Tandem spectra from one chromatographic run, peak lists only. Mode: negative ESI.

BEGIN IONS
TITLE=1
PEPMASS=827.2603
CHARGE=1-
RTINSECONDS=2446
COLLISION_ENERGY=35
364.2393 184
431.2451 118
529.2606 117
651.3730 300
652.4805 829
665.1531 141
679.0839 136
707.4188 999
737.5431 201
742.2817 155
765.6281 236
767.4756 117
783.3958 329
784.2125 280
792.2618 118
796.3638 234
809.2375 267
810.3535 439
END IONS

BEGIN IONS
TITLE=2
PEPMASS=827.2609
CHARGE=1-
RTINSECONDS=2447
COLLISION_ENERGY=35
533.5643 154
651.4046 599
652.3929 488
654.5132 96
672.4543 99
689.2433 178
707.3790 999
739.7022 99
740.6970 95
742.4852 89
748.6651 217
766.7294 134
781.5959 94
783.4557 708
784.3038 302
795.6318 314
809.3595 400
810.2804 266
END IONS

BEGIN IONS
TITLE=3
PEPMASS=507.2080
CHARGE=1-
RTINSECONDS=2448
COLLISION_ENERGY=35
175.0023 36
272.9571 33
283.1920 34
333.2187 146
347.1544 115
447.2448 124
448.3789 49
449.3146 119
463.1843 999
465.2332 378
491.0405 830
END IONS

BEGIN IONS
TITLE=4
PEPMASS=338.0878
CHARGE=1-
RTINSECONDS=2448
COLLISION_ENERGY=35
114.0154 46
131.9981 147
179.0566 128
191.0184 410
223.0714 999
276.1798 297
294.2003 239
END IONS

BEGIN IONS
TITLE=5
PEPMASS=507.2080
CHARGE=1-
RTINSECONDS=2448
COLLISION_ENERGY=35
345.2439 43
448.5331 66
461.2672 649
462.2505 999
489.5456 72
490.4668 72
END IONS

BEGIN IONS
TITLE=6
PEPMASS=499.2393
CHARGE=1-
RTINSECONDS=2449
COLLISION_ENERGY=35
454.4331 999
456.3489 42
457.6816 39
458.3620 78
END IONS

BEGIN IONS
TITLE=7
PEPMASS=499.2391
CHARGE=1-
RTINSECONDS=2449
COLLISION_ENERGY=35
454.5448 175
455.3766 999
END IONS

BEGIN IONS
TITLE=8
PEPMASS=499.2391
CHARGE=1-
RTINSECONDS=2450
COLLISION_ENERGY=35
440.0908 31
453.4533 90
454.3604 999
464.4283 38
482.3448 51
END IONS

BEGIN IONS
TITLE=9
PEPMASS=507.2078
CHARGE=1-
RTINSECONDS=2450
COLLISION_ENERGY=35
448.3793 52
449.4058 43
461.1840 33
462.4669 286
463.3583 999
465.1923 119
490.4349 71
491.3370 224
END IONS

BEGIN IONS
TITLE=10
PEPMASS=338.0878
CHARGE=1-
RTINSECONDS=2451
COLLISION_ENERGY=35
114.0886 38
132.0231 131
164.0658 37
179.0544 111
191.0619 551
192.0987 87
223.0459 999
276.1255 238
294.1943 205
320.0382 53
END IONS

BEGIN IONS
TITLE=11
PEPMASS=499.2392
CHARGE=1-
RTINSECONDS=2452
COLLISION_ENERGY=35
453.7618 46
454.5244 183
455.3896 999
END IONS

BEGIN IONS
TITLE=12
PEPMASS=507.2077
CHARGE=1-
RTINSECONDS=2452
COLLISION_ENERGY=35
333.2417 50
448.4284 211
461.5352 262
462.2792 999
489.5566 42
490.4273 184
END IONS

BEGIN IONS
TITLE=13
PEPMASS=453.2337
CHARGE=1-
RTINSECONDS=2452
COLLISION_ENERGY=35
160.9899 70
321.2354 999
415.2978 30
END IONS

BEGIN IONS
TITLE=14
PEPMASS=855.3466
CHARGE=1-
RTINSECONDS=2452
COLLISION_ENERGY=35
439.3085 243
477.3598 105
507.5522 108
641.5132 123
666.1772 113
679.3734 224
698.2492 999
723.3727 211
724.3718 156
734.4813 203
763.3123 118
769.6514 127
795.5690 282
805.2534 128
810.1791 279
811.3771 362
823.2814 407
837.4422 483
END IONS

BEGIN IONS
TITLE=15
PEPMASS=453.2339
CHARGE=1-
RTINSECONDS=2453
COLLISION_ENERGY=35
160.9129 63
321.2173 999
END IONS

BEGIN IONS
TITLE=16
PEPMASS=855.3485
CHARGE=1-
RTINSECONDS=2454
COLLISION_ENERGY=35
337.0805 87
439.3936 210
477.3215 186
506.0282 116
677.1841 90
698.4219 999
722.3781 333
723.5247 219
724.4359 114
734.2551 121
766.5993 109
767.5331 88
769.2732 375
795.3514 393
811.3062 413
823.3325 256
836.2654 139
837.4594 689
END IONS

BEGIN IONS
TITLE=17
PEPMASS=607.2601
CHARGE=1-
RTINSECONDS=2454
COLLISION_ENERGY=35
172.9828 44
175.0596 40
191.0359 33
519.3365 32
527.4636 38
547.2556 192
571.3226 85
589.3555 999
END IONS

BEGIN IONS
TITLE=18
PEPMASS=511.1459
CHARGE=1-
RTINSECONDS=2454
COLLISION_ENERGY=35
160.9638 55
174.9362 67
335.2856 119
337.0259 35
367.3260 71
379.3873 999
409.0467 44
425.3810 39
450.4478 85
451.3320 101
462.8558 66
464.2816 918
465.2833 98
466.3110 49
467.2250 142
475.4599 51
492.3257 159
493.2809 238
END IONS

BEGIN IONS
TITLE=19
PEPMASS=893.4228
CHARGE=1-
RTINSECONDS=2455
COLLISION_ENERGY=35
439.3553 999
461.4342 223
477.2582 853
625.9371 230
651.3839 107
682.2646 128
692.3245 131
717.3892 151
752.1971 100
759.5776 209
761.2313 252
771.6118 114
773.6567 121
806.3557 223
807.3956 695
849.5810 110
874.4991 410
875.4833 190
END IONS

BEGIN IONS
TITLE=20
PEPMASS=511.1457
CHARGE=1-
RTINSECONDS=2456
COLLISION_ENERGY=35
335.3401 148
349.2519 117
367.3613 121
379.4219 712
393.2859 45
431.3310 48
435.1990 57
450.2798 125
451.3901 74
462.3589 31
464.2015 999
465.0856 81
465.8414 48
467.2501 87
492.3220 222
493.2936 139
END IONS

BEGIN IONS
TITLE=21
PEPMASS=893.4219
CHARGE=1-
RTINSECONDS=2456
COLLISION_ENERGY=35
355.1901 118
439.3182 999
453.2993 185
477.3047 311
502.2242 129
615.5788 144
625.5247 206
685.1746 154
715.5612 133
729.3691 154
742.4912 110
761.3072 278
779.4493 110
807.5022 265
841.6105 110
847.2134 277
849.3791 228
874.3506 181
END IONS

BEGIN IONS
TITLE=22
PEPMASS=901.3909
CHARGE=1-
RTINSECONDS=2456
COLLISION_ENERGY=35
328.8955 163
363.0062 214
439.3233 999
485.4688 198
725.2983 677
736.6311 145
738.3672 311
779.4043 303
780.4504 471
814.5543 336
815.4536 218
856.8973 641
857.5662 311
864.3549 136
865.6266 146
881.0516 221
882.3347 758
883.3477 476
END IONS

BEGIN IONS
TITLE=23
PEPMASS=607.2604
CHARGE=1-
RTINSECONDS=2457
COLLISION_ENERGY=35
172.9968 47
191.0836 31
335.2332 52
461.3120 48
547.2661 98
571.1982 52
589.3720 999
END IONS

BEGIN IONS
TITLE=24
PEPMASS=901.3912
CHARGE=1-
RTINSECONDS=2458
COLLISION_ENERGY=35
285.1972 85
439.2908 999
461.3779 218
479.1678 73
485.1722 141
566.2329 98
709.5693 67
725.6782 73
761.4833 160
779.4521 395
780.2724 274
780.9844 137
814.4700 111
815.2969 237
829.7543 82
856.5131 196
857.5084 260
883.3051 329
END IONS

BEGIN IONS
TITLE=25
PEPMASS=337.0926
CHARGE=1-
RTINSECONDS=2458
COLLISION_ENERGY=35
163.0471 56
191.0303 999
END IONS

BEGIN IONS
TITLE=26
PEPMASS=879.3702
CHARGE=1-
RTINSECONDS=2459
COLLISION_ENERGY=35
438.3580 78
439.2795 999
440.5154 32
513.3592 31
531.2809 39
589.4443 32
651.8785 48
702.3312 92
717.3426 42
792.4784 118
793.4525 49
819.5920 31
834.3317 109
835.4750 115
857.7736 54
860.5184 33
861.7631 39
END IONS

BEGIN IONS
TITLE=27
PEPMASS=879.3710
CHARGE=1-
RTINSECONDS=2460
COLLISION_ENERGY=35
438.7284 157
439.3776 999
702.2065 73
703.3625 48
792.3427 57
793.6249 53
834.1602 72
835.2885 229
860.8010 54
861.6964 37
END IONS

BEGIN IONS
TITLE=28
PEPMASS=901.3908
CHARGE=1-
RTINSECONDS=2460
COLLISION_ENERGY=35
285.1971 104
301.1387 145
370.2692 108
439.2304 619
440.3704 275
461.2377 999
462.1805 487
463.2589 154
477.1514 202
725.7855 289
726.5187 346
768.6885 143
794.1829 258
816.0818 495
857.5587 170
858.4750 379
865.7637 226
884.3746 171
END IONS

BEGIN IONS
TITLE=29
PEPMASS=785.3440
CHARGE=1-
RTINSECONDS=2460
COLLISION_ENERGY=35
284.2396 35
285.1433 138
299.1635 46
323.0736 33
327.1932 33
447.0894 51
485.2272 291
499.1630 72
609.2841 68
623.4744 98
664.5778 37
699.5735 50
737.2308 43
739.3044 65
741.2824 999
767.2858 107
END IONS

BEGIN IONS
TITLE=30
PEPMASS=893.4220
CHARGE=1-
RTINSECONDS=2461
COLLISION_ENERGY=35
370.4208 265
538.1737 213
552.1973 367
565.3176 198
585.3721 287
688.1793 261
693.0762 210
715.5110 559
717.4973 239
719.4843 315
808.3549 360
850.4006 625
863.0850 403
863.9981 348
868.9700 650
872.3157 999
876.2545 700
877.0472 354
END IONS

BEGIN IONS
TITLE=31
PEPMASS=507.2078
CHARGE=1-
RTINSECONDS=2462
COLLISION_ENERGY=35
461.2387 999
END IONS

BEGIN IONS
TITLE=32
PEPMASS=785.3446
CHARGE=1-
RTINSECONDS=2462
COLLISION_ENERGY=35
285.2459 161
299.1279 76
355.2408 52
439.3192 86
443.4131 61
447.4244 88
485.2811 401
495.2907 53
561.3493 67
609.0552 250
623.3477 88
699.3789 53
740.7746 200
741.4362 999
755.7102 54
763.7822 88
766.3939 79
767.1943 149
END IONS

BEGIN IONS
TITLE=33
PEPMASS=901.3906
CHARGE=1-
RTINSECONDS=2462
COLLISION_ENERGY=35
439.2252 999
440.3571 383
461.4622 287
485.2993 137
514.1302 102
516.0492 150
523.3043 128
565.3430 123
625.3952 88
722.1313 183
725.3338 335
738.4999 83
770.1552 89
816.4745 351
823.4522 83
857.8880 199
864.0349 110
884.4874 192
END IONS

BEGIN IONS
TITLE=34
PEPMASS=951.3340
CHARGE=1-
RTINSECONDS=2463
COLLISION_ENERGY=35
439.3331 999
488.1862 60
509.3581 78
510.2844 33
786.0282 33
787.1652 38
788.4024 75
789.2859 44
847.3172 41
865.4318 42
890.1899 36
906.2642 139
907.1866 96
932.5621 59
933.3201 78
END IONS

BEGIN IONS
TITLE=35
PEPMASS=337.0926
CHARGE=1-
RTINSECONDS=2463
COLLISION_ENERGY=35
163.0329 58
191.0090 999
END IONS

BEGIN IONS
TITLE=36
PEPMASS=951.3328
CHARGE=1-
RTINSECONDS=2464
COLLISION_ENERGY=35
439.3595 999
509.3707 31
510.3618 53
511.0123 49
787.5988 39
788.4290 40
789.5056 61
813.4112 42
906.2516 81
906.9047 64
907.5302 30
932.2751 69
END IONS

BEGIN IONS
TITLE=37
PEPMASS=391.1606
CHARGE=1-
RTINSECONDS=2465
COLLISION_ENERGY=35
345.2739 120
346.1842 999
END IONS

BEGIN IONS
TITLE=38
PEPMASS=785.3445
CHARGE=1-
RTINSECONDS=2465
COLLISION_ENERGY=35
286.2430 176
358.2990 156
396.3671 340
448.2834 131
458.2487 141
485.1516 185
486.3687 216
560.7377 243
617.9630 181
647.4022 190
648.5528 116
665.3145 140
698.7124 149
724.5230 145
742.4020 999
750.5997 130
763.3011 153
768.2259 129
END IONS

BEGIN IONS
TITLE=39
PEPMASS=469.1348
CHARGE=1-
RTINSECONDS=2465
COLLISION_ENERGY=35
335.2845 76
336.2876 153
423.2145 999
END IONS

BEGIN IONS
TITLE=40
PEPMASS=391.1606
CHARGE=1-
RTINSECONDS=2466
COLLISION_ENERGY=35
345.1857 999
END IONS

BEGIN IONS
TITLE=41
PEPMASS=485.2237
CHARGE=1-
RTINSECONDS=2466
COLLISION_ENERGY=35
439.2765 999
END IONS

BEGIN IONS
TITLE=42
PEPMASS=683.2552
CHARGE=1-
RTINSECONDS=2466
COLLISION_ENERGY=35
327.4015 32
489.3895 164
507.4468 999
521.4622 31
609.4882 37
621.4954 43
647.3102 31
664.3855 41
665.5208 401
END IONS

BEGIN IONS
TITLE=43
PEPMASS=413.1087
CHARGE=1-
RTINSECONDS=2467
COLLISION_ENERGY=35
137.0715 92
193.9874 44
211.2619 39
241.2905 63
248.1095 91
251.2507 184
257.2294 49
259.1641 59
263.2144 101
358.9358 55
367.3671 260
369.1968 999
383.2199 44
398.2841 149
END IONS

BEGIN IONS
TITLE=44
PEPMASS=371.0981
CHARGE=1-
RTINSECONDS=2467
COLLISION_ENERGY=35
231.0226 47
249.0564 999
353.2046 34
END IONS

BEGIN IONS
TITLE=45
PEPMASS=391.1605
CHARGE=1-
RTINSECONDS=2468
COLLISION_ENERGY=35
345.1474 999
END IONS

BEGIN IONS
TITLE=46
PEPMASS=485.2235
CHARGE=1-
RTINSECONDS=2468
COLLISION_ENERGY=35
439.2735 999
END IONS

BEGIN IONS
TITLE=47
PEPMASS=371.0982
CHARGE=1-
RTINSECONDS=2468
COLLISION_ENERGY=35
231.1216 53
249.1214 999
353.1794 35
END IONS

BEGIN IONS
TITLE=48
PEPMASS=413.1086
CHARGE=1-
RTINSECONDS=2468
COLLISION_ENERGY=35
167.9163 48
203.0662 88
232.1216 73
241.2617 40
251.0196 47
258.1508 55
258.9791 43
269.2607 79
296.9269 34
321.2282 41
323.1425 128
351.4032 78
369.2170 999
377.3700 31
394.9417 31
END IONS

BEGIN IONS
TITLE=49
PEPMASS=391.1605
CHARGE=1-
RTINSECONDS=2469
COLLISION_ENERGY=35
345.1346 69
346.1954 999
374.2848 56
END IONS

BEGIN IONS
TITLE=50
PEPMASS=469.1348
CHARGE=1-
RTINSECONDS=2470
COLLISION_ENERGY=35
335.2976 73
336.1839 157
337.2295 56
423.2540 999
450.2494 35
END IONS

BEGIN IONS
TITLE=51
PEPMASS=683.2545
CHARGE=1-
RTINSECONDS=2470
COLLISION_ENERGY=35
489.3789 106
506.3802 100
507.4379 999
621.6555 55
623.5316 35
665.3063 377
END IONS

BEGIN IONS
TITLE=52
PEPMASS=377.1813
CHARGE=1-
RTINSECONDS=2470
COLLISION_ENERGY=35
161.0395 57
319.0109 35
331.1122 999
347.0971 133
359.2592 208
360.0673 47
END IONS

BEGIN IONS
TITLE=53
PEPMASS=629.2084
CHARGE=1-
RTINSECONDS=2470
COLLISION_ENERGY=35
457.2137 999
569.2447 36
611.2533 109
END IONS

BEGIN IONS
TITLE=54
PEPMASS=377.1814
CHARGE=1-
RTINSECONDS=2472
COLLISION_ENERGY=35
160.9075 51
179.0180 54
331.1860 999
333.2183 41
347.3348 43
359.1305 129
END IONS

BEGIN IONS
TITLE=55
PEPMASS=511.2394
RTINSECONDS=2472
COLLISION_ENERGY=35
263.1403 42
335.2589 69
379.3970 62
451.3830 52
464.2715 122
465.3383 999
492.4859 32
493.3481 106
END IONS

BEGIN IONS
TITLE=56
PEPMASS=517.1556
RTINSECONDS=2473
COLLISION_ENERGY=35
399.1780 676
417.2178 256
459.2459 80
473.2084 999
499.2236 664
END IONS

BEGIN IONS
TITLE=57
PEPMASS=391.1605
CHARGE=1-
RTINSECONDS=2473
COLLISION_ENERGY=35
118.9888 63
131.0182 292
143.0388 73
148.8783 999
160.9922 83
179.0692 82
191.1187 277
220.7798 125
231.1469 107
250.9330 148
261.0270 68
293.2688 180
345.2188 143
346.1314 475
347.2035 713
373.3481 60
374.2940 302
375.3101 240
END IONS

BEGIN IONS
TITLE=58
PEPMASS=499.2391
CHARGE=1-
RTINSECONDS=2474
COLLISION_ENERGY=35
453.3040 999
END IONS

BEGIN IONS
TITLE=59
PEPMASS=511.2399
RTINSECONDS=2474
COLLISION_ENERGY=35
174.9554 43
263.0732 43
335.2869 75
379.3937 55
451.3246 107
464.4694 193
465.3981 999
493.3630 103
END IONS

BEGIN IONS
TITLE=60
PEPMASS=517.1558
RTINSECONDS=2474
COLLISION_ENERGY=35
399.2041 629
417.2324 220
459.2114 62
473.2161 999
499.2512 615
END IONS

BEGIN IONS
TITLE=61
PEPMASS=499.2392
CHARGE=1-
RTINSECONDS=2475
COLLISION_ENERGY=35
453.3270 999
END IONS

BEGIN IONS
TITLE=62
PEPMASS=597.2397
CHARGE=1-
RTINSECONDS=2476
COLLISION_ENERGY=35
206.7725 322
335.3080 426
361.2952 332
387.2344 302
417.1517 999
429.4720 468
434.9681 574
447.2428 542
453.4572 547
459.4594 544
465.3914 409
477.1977 588
495.4670 957
537.5001 856
552.5005 395
553.4532 518
577.5971 501
579.3990 487
END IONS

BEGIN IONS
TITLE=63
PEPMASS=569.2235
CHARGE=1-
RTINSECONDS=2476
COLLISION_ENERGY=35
254.1340 161
272.3295 172
297.3220 82
345.3715 100
376.2958 107
393.3152 798
394.2471 806
408.1449 133
426.3666 79
441.2617 215
452.3324 167
453.6954 155
470.2238 552
477.7784 83
509.4559 91
526.2344 214
552.4194 999
560.6425 87
END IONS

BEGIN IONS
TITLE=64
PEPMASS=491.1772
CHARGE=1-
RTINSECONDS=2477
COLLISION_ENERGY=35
197.0304 58
285.1455 43
287.2962 77
293.1139 387
323.2692 43
327.3225 41
329.2576 152
359.2946 39
401.2712 109
405.1772 159
429.3034 51
431.2567 87
445.2259 511
447.1900 999
453.2829 244
454.3922 117
455.3549 142
473.3693 219
END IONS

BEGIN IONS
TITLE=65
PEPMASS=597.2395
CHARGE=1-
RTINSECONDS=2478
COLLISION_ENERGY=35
315.1243 136
361.3798 345
399.2546 160
418.2977 133
429.3100 781
432.2932 154
447.0551 199
453.2822 495
465.5299 272
493.3812 133
495.3632 779
511.4826 192
537.2945 209
548.6002 240
553.3461 185
567.0681 127
578.3134 418
579.3751 999
END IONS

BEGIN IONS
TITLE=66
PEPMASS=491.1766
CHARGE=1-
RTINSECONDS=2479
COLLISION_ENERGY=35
152.9796 46
197.0685 50
283.1830 57
293.2536 245
329.2748 242
353.2692 43
397.1516 35
405.2323 122
431.1049 91
445.2874 999
447.0910 591
453.3141 213
454.4620 171
455.3483 91
472.0192 32
473.3476 279
END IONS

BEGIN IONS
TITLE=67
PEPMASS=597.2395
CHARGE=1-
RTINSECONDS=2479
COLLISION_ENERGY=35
228.1676 349
361.2668 240
387.1050 370
400.3154 250
418.2635 329
429.2240 380
435.3086 402
436.1993 221
453.8163 707
454.6581 241
496.5641 233
508.1912 294
524.0220 225
536.4210 307
568.3535 734
579.2932 335
580.3094 999
581.2529 511
END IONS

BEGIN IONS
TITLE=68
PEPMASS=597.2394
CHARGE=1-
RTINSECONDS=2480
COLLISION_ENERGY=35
260.0951 326
353.2171 264
387.4258 310
390.1918 252
430.4670 460
452.9694 273
454.3842 712
464.2968 280
478.0911 328
495.3510 999
511.3049 252
536.3591 264
537.4091 635
552.1105 739
554.1273 862
555.6183 294
563.3331 281
579.7093 389
END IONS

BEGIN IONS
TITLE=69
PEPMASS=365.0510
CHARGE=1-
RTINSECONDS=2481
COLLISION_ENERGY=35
179.0504 182
184.9359 276
203.0240 999
305.1751 45
319.0923 38
END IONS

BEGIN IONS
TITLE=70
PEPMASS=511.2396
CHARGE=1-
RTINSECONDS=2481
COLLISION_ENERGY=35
175.0097 86
205.2250 493
235.9542 94
306.1209 101
332.1143 108
335.3887 335
348.7756 105
391.2515 288
426.2383 176
450.1942 364
452.2446 265
454.3706 86
466.0201 116
477.3464 223
485.4282 83
492.5756 444
493.3671 297
494.4073 999
END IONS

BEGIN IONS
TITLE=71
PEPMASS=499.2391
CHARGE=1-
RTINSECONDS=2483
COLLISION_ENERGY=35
437.2412 41
438.2947 35
440.4001 34
454.2715 999
456.2505 55
464.3229 100
482.1010 34
END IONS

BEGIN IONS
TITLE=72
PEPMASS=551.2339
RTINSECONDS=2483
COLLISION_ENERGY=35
179.1023 125
207.0847 42
269.2938 39
343.1999 999
359.2313 157
370.4585 35
379.2722 95
388.0032 54
389.2097 933
407.3559 31
455.0670 44
491.5538 72
505.1738 57
509.2164 109
515.1227 115
521.9495 87
533.5959 80
END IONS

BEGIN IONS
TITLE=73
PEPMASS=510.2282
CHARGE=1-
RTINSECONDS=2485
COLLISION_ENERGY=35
156.9507 40
174.8116 81
320.3114 57
333.2829 86
348.3010 116
350.2443 41
424.1227 111
447.6707 60
448.8596 76
462.1496 59
463.2029 52
464.3908 999
466.7010 49
473.9583 120
480.2285 42
487.3436 40
491.3802 205
492.3933 322
END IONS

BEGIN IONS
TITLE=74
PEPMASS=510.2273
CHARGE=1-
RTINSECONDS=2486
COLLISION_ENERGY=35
259.1621 66
331.1375 69
333.0828 88
347.2549 438
348.2466 156
432.4295 57
449.3049 100
450.2770 129
451.7219 82
459.3256 70
463.3447 336
464.3981 999
465.1727 74
466.4063 521
478.3858 118
480.3299 69
491.4560 460
492.3081 508
END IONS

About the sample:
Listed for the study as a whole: Petroselinum crispum, blank sample
MS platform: LTQ-FT (Thermo Fisher Scientific)
Sample: cultivar: Paramount; tissue: shoot; treatment: cultivation shelf grown; organism: Petroselinum crispum
Project: LC-MS analysis of parsley
Accession: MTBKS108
